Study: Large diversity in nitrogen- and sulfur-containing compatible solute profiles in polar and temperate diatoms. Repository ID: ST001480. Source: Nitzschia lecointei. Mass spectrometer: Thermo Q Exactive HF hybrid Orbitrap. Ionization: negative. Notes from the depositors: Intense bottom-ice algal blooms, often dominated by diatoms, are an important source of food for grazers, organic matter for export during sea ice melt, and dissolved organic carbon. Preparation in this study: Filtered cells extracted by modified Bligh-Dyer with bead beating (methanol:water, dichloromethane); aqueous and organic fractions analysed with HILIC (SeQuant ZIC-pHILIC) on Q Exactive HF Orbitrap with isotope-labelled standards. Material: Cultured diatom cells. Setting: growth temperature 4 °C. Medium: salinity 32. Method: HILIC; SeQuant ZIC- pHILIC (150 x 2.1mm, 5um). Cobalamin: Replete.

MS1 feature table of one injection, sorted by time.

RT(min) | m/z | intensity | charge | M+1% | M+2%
12.05 | 146.072 | 2.2e5 | - | - | -
12.05 | 84.008 | 1.7e5 | - | - | -
12.05 | 89.023 | 1.6e5 | - | - | -
12.05 | 173.046 | 1.6e5 | - | - | -
12.05 | 96.056 | 1.6e5 | - | - | -
12.05 | 173.011 | 1.2e5 | - | - | -
12.07 | 129.018 | 2.1e5 | - | - | -
12.07 | 118.022 | 1.3e5 | - | - | -
12.07 | 170.009 | 1.2e5 | - | - | -
12.08 | 60.869 | 7.7e5 | - | - | -
12.08 | 61.027 | 3.2e5 | - | - | -
12.08 | 336.168 | 3.1e5 | - | - | -
12.08 | 123.901 | 1.6e5 | - | - | -
12.08 | 115.075 | 1.6e5 | - | - | -
12.10 | 73.028 | 4.0e5 | - | - | -
12.10 | 60.978 | 3.3e5 | - | - | -
12.10 | 100.039 | 1.2e5 | - | - | -
12.12 | 77.053 | 5.9e5 | - | - | -
12.12 | 61.010 | 2.0e5 | - | - | -
12.12 | 120.037 | 1.8e5 | - | - | -
12.13 | 206.163 | 1.1e5 | - | - | -
12.18 | 61.027 | 2.5e5 | - | - | -
12.21 | 256.068 | 1.9e5 | - | - | -
12.21 | 194.036 | 1.9e5 | - | - | -
12.23 | 131.082 | 2.4e5 | - | - | -
12.23 | 229.048 | 1.8e5 | - | - | -
12.23 | 174.088 | 1.7e5 | - | - | -
12.23 | 88.003 | 1.5e5 | - | - | -
12.24 | 92.024 | 7.8e5 | - | - | -
12.24 | 120.056 | 7.7e5 | - | - | -
12.24 | 105.045 | 7.2e5 | - | - | -
12.24 | 136.051 | 7.0e5 | - | - | -
12.24 | 175.061 | 6.9e5 | - | - | -
12.24 | 148.051 | 6.6e5 | - | - | -
12.24 | 163.062 | 6.6e5 | - | - | -
12.24 | 82.040 | 5.9e5 | - | - | -
12.24 | 130.040 | 5.8e5 | - | - | -
12.24 | 131.035 | 5.6e5 | - | - | -
12.24 | 122.035 | 5.4e5 | - | - | -
12.24 | 157.051 | 4.9e5 | - | - | -
12.24 | 118.040 | 4.9e5 | - | - | -
12.24 | 159.067 | 4.7e5 | - | - | -
12.24 | 123.055 | 4.6e5 | - | - | -
12.24 | 133.051 | 4.5e5 | - | - | -
12.24 | 95.024 | 4.0e5 | - | - | -
12.24 | 86.024 | 4.0e5 | - | - | -
12.24 | 186.078 | 3.9e5 | - | - | -
12.24 | 65.997 | 3.8e5 | - | - | -
12.24 | 389.080 | 3.7e5 | - | - | -
12.24 | 138.066 | 3.6e5 | - | - | -
12.24 | 189.078 | 3.3e5 | - | - | -
12.24 | 162.067 | 3.1e5 | - | - | -
12.24 | 198.078 | 2.9e5 | - | - | -
12.24 | 121.040 | 2.9e5 | - | - | -
12.24 | 149.046 | 2.8e5 | - | - | -
12.24 | 172.957 | 2.6e5 | - | - | -
12.24 | 173.083 | 2.3e5 | - | - | -
12.24 | 213.088 | 1.7e5 | - | - | -
12.24 | 187.062 | 1.7e5 | - | - | -
12.24 | 173.046 | 1.6e5 | - | - | -
12.24 | 181.014 | 1.6e5 | - | - | -
12.24 | 134.071 | 1.5e5 | - | - | -
12.24 | 146.035 | 1.3e5 | - | - | -
12.24 | 216.089 | 1.1e5 | - | - | -
12.26 | 121.051 | 6.0e5 | - | - | -
12.26 | 107.024 | 3.2e5 | - | - | -
12.26 | 233.052 | 2.5e5 | - | - | -
12.26 | 156.056 | 1.0e5 | - | - | -
12.27 | 116.928 | 4.5e5 | - | - | -
12.27 | 215.054 | 9.5e4 | - | - | -
12.29 | 96.008 | 3.0e5 | - | - | -
12.29 | 137.035 | 1.9e5 | - | - | -
12.29 | 97.040 | 1.8e5 | - | - | -
12.29 | 171.006 | 1.5e5 | - | - | -
12.29 | 184.063 | 1.4e5 | - | - | -
12.31 | 61.027 | 3.5e5 | - | - | -
12.32 | 60.967 | 6.8e5 | - | - | -
12.32 | 137.940 | 1.1e5 | - | - | -
12.32 | 87.044 | 1.0e5 | - | - | -
12.34 | 61.004 | 2.7e5 | - | - | -
12.34 | 60.973 | 1.8e5 | - | - | -
12.34 | 96.056 | 1.4e5 | - | - | -
12.35 | 112.998 | 1.4e5 | - | - | -
12.35 | 89.023 | 1.3e5 | - | - | -
12.37 | 227.488 | 2.2e5 | - | - | -
12.37 | 193.035 | 1.0e5 | - | - | -
12.40 | 323.029 | 5.8e5 | - | - | -
12.40 | 171.012 | 1.7e5 | - | - | -
12.42 | 115.075 | 1.4e5 | - | - | -
12.42 | 115.039 | 1.3e5 | - | - | -
12.43 | 206.163 | 1.4e5 | - | - | -
12.43 | 283.638 | 8.2e4 | - | - | -
12.45 | 121.029 | 5.1e5 | - | - | -
12.45 | 168.043 | 5.0e5 | - | - | -
12.45 | 60.980 | 2.6e5 | - | - | -
12.45 | 146.072 | 2.0e5 | - | - | -
12.47 | 145.051 | 7.8e5 | - | - | -
12.47 | 121.051 | 6.4e5 | - | - | -
12.47 | 134.035 | 5.8e5 | - | - | -
12.47 | 163.062 | 5.6e5 | - | - | -
12.47 | 148.051 | 5.2e5 | - | - | -
12.47 | 136.051 | 5.2e5 | - | - | -
12.47 | 150.067 | 4.9e5 | - | - | -
12.47 | 82.029 | 4.8e5 | - | - | -
12.47 | 171.067 | 4.5e5 | - | - | -
12.47 | 133.051 | 4.1e5 | - | - | -
12.47 | 90.009 | 2.5e5 | - | - | -
12.47 | 210.059 | 2.5e5 | - | - | -
12.47 | 160.051 | 2.0e5 | - | - | -
12.47 | 112.039 | 1.2e5 | - | - | -
12.47 | 164.082 | 1.1e5 | - | - | -
12.48 | 320.140 | 2.5e5 | - | - | -
12.50 | 60.978 | 2.5e5 | - | - | -
12.50 | 78.958 | 1.7e5 | - | - | -
12.51 | 154.947 | 1.7e5 | - | - | -
12.51 | 116.934 | 1.0e5 | - | - | -
12.53 | 243.018 | 2.7e5 | - | - | -
12.53 | 61.004 | 2.5e5 | - | - | -
12.53 | 172.976 | 1.5e5 | - | - | -
12.55 | 503.163 | 3.7e5 | - | - | -
12.55 | 60.957 | 3.3e5 | - | - | -
12.55 | 100.039 | 9.0e4 | - | - | -
12.55 | 163.024 | 9.0e4 | - | - | -
12.56 | 60.967 | 6.0e5 | - | - | -
12.56 | 244.142 | 4.6e5 | - | - | -
12.56 | 103.003 | 3.7e5 | - | - | -
12.56 | 148.961 | 2.3e5 | - | - | -
12.56 | 85.028 | 7.6e4 | - | - | -
12.58 | 61.017 | 4.2e5 | - | - | -
12.58 | 61.998 | 2.2e5 | - | - | -
12.58 | 72.008 | 1.2e5 | - | - | -
12.61 | 96.976 | 1.8e5 | - | - | -
12.61 | 87.019 | 1.1e5 | - | - | -
12.61 | 80.916 | 9.4e4 | - | - | -
12.64 | 130.040 | 5.7e5 | - | - | -
12.64 | 140.965 | 2.3e5 | - | - | -
12.64 | 75.993 | 2.2e5 | - | - | -
12.64 | 190.073 | 1.6e5 | - | - | -
12.66 | 115.003 | 2.7e5 | - | - | -
12.66 | 143.107 | 1.4e5 | - | - | -
12.66 | 88.003 | 1.4e5 | - | - | -
12.67 | 146.024 | 9.4e4 | - | - | -
12.69 | 92.024 | 6.0e5 | - | - | -
12.69 | 107.024 | 3.6e5 | - | - | -
12.69 | 108.019 | 2.9e5 | - | - | -
12.69 | 97.040 | 2.0e5 | - | - | -
12.69 | 96.056 | 1.1e5 | - | - | -
12.71 | 180.958 | 2.4e5 | - | - | -
12.71 | 339.905 | 1.6e5 | - | - | -
12.71 | 123.901 | 1.5e5 | - | - | -
12.71 | 87.044 | 1.1e5 | - | - | -
12.72 | 60.869 | 7.2e5 | - | - | -
12.72 | 132.983 | 3.4e5 | - | - | -
12.72 | 60.979 | 2.2e5 | - | - | -
12.72 | 227.486 | 2.1e5 | - | - | -
12.72 | 72.992 | 1.1e5 | - | - | -
12.74 | 118.040 | 7.4e5 | - | - | -
12.74 | 121.051 | 6.8e5 | - | - | -
12.74 | 131.035 | 6.6e5 | - | - | -
12.74 | 144.056 | 3.4e5 | - | - | -
12.74 | 198.078 | 3.0e5 | - | - | -
12.74 | 156.942 | 2.4e5 | - | - | -
12.74 | 202.073 | 2.1e5 | - | - | -
12.74 | 161.046 | 1.9e5 | - | - | -
12.74 | 116.024 | 1.9e5 | - | - | -
12.74 | 173.083 | 1.8e5 | - | - | -
12.74 | 137.035 | 1.5e5 | - | - | -
12.74 | 119.024 | 1.5e5 | - | - | -
12.74 | 134.981 | 1.5e5 | - | - | -
12.74 | 188.954 | 1.4e5 | - | - | -
12.74 | 213.088 | 1.4e5 | - | - | -
12.74 | 112.998 | 1.3e5 | - | - | -
12.75 | 190.974 | 1.0e5 | - | - | -
12.77 | 134.046 | 5.7e5 | - | - | -
12.77 | 116.928 | 4.1e5 | - | - | -
12.77 | 274.153 | 2.7e5 | - | - | -
12.77 | 238.949 | 1.2e5 | - | - | -
12.79 | 141.001 | 1.6e5 | - | - | -
12.83 | 115.039 | 1.6e5 | - | - | -
12.85 | 82.029 | 5.7e5 | - | - | -
12.85 | 65.997 | 2.0e5 | - | - | -
12.85 | 100.039 | 1.3e5 | - | - | -
12.88 | 333.060 | 5.3e5 | - | - | -
12.90 | 88.003 | 1.2e5 | - | - | -
12.90 | 96.056 | 1.2e5 | - | - | -
12.90 | 157.012 | 1.0e5 | - | - | -
12.91 | 261.060 | 3.8e5 | - | - | -
12.93 | 260.064 | 1.7e5 | - | - | -
12.93 | 420.083 | 1.7e5 | - | - | -
12.94 | 437.129 | 3.8e5 | - | - | -
12.94 | 243.049 | 2.5e5 | - | - | -
12.94 | 437.115 | 2.5e5 | 1 | 42 | -
12.94 | 242.053 | 1.6e5 | - | - | -
12.96 | 200.986 | 2.3e5 | - | - | -
12.99 | 451.123 | 2.9e5 | - | - | -
12.99 | 172.977 | 9.8e4 | - | - | -
13.00 | 453.093 | 1.4e5 | - | - | -
13.00 | 194.906 | 9.8e4 | - | - | -
13.02 | 89.013 | 1.8e5 | - | - | -
13.03 | 61.017 | 4.0e5 | - | - | -
